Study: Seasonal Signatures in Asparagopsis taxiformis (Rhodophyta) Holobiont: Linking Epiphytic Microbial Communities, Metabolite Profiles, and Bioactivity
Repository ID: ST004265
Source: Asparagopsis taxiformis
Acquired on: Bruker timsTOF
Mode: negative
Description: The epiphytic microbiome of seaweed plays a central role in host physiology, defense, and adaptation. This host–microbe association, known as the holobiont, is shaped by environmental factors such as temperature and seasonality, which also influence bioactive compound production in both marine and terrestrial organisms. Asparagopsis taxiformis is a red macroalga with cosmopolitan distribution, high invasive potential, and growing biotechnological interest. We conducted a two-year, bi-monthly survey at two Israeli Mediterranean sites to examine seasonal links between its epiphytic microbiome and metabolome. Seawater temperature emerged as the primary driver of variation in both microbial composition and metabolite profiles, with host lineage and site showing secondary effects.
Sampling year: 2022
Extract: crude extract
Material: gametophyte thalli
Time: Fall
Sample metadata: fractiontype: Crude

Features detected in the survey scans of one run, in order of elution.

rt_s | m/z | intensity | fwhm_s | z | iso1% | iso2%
17 | 174.9926 | 1.4e3 | 10 | - | - | -
20 | 140.9784 | 1.6e3 | 5 | - | - | -
28 | 252.7372 | 2.2e3 | 16 | - | - | -
31 | 180.9756 | 2.5e3 | 11 | - | - | -
33 | 323.0218 | 2.8e3 | 8 | - | - | -
33 | 479.0945 | 2.6e3 | 8 | - | - | -
33 | 214.8889 | 2.4e3 | 8 | - | - | -
35 | 299.0062 | 2.3e3 | 8 | - | - | -
37 | 331.0202 | 3.0e3 | 7 | - | - | -
37 | 443.0380 | 2.8e3 | 7 | - | - | -
37 | 345.0002 | 2.8e3 | 7 | - | - | -
39 | 132.9831 | 2.9e3 | 44 | - | - | -
39 | 202.8359 | 2.2e3 | 18 | - | - | -
39 | 274.9943 | 2.2e3 | 9 | - | - | -
39 | 102.9570 | 2.0e3 | 7 | - | - | -
39 | 374.9925 | 1.8e3 | 8 | - | - | -
41 | 173.0133 | 3.0e3 | 19 | - | - | -
42 | 198.8401 | 2.2e3 | 20 | - | - | -
43 | 111.9302 | 2.2e3 | 16 | - | - | -
46 | 188.9057 | 2.8e3 | 17 | - | - | -
46 | 219.8847 | 1.5e3 | 8 | - | - | -
46 | 126.9359 | 1.5e3 | 8 | - | - | -
47 | 153.9160 | 2.7e3 | 14 | - | - | -
47 | 332.8169 | 1.8e3 | 22 | - | - | -
48 | 140.9516 | 1.8e3 | 13 | - | - | -
51 | 336.8129 | 2.7e3 | 26 | - | - | -
51 | 355.8288 | 1.2e3 | 7 | - | - | -
52 | 216.8910 | 1.7e3 | 12 | - | - | -
54 | 258.8432 | 2.2e3 | 44 | - | - | -
63 | 255.2331 | 2.2e3 | 369 | - | - | -
64 | 232.9252 | 1.3e3 | 8 | - | - | -
70 | 148.9620 | 2.0e3 | 69 | - | - | -
72 | 718.3149 | 1.5e3 | 6 | - | - | -
73 | 190.9731 | 1.1e3 | 13 | - | - | -
98 | 162.9119 | 2.4e3 | 38 | - | - | -
100 | 121.0294 | 1.8e3 | 39 | - | - | -
105 | 100.9732 | 2.3e3 | 112 | - | - | -
107 | 280.9048 | 2.0e3 | 99 | - | - | -
110 | 322.8637 | 1.4e3 | 8 | - | - | -
111 | 206.9379 | 1.3e3 | 20 | - | - | -
111 | 388.8346 | 1.2e3 | 13 | - | - | -
114 | 180.9582 | 1.4e3 | 15 | - | - | -
118 | 346.8779 | 1.7e3 | 91 | - | - | -
119 | 198.9540 | 1.4e3 | 6 | - | - | -
121 | 116.9508 | 1.6e3 | 13 | - | - | -
130 | 140.9657 | 1.7e3 | 48 | - | - | -
133 | 264.9261 | 1.5e3 | 25 | - | - | -
139 | 434.8428 | 1.2e3 | 20 | - | - | -
142 | 312.9028 | 1.4e3 | 12 | - | - | -
144 | 140.9656 | 1.6e3 | 60 | - | - | -
150 | 180.9584 | 1.4e3 | 8 | - | - | -
154 | 206.9381 | 1.1e3 | 4 | - | - | -
155 | 116.9508 | 1.3e3 | 6 | - | - | -
156 | 264.9259 | 1.9e3 | 114 | - | - | -
157 | 262.9074 | 1.4e3 | 28 | - | - | -
158 | 388.8350 | 1.2e3 | 7 | - | - | -
164 | 117.9288 | 1.1e3 | 8 | - | - | -
174 | 140.9783 | 1.1e3 | 8 | - | - | -
175 | 346.8776 | 1.3e3 | 22 | - | - | -
178 | 322.8628 | 1.5e3 | 6 | - | - | -
178 | 116.9505 | 1.2e3 | 8 | - | - | -
179 | 312.9034 | 1.2e3 | 12 | - | - | -
183 | 246.9295 | 2.6e3 | 211 | - | - | -
190 | 140.9782 | 1.3e3 | 6 | - | - | -
194 | 308.8843 | 1.5e3 | 23 | - | - | -
200 | 117.9286 | 1.4e3 | 8 | - | - | -
202 | 280.9037 | 1.4e3 | 14 | - | - | -
204 | 140.9785 | 1.4e3 | 9 | - | - | -
208 | 206.9387 | 1.3e3 | 15 | - | - | -
208 | 116.9507 | 1.2e3 | 7 | - | - | -
209 | 388.8348 | 1.3e3 | 14 | - | - | -
211 | 198.9539 | 1.1e3 | 11 | - | - | -
221 | 334.8152 | 1.9e3 | 46 | - | - | -
221 | 140.9656 | 1.4e3 | 37 | - | - | -
222 | 198.8699 | 1.3e3 | 14 | - | - | -
223 | 138.9364 | 1.4e3 | 16 | - | - | -
226 | 336.8131 | 1.5e3 | 27 | - | - | -
226 | 198.9540 | 1.4e3 | 6 | - | - | -
234 | 410.8249 | 1.2e3 | 8 | - | - | -
235 | 235.9054 | 1.4e3 | 48 | - | - | -
235 | 344.8782 | 1.2e3 | 12 | - | - | -
236 | 156.9432 | 2.7e3 | 270 | - | - | -
236 | 206.9378 | 1.3e3 | 9 | - | - | -
238 | 308.8840 | 1.9e3 | 55 | - | - | -
239 | 414.8481 | 1.5e3 | 13 | - | - | -
239 | 116.9506 | 1.3e3 | 22 | - | - | -
240 | 372.8233 | 1.7e3 | 23 | - | - | -
240 | 311.8922 | 1.4e3 | 12 | - | - | -
240 | 361.8667 | 1.3e3 | 28 | - | - | -
240 | 376.9072 | 1.1e3 | 12 | - | - | -
244 | 341.8689 | 1.3e3 | 7 | - | - | -
244 | 456.8352 | 1.1e3 | 8 | - | - | -
247 | 262.9074 | 1.7e3 | 143 | - | - | -
250 | 114.8958 | 1.6e3 | 12 | - | - | -
252 | 116.8933 | 2.2e3 | 19 | - | - | -
253 | 235.9054 | 1.4e3 | 14 | - | - | -
254 | 236.8285 | 2.5e3 | 21 | - | - | -
254 | 414.8486 | 1.2e3 | 15 | - | - | -
255 | 291.8960 | 2.1e3 | 92 | - | - | -
255 | 344.8778 | 1.7e3 | 39 | - | - | -
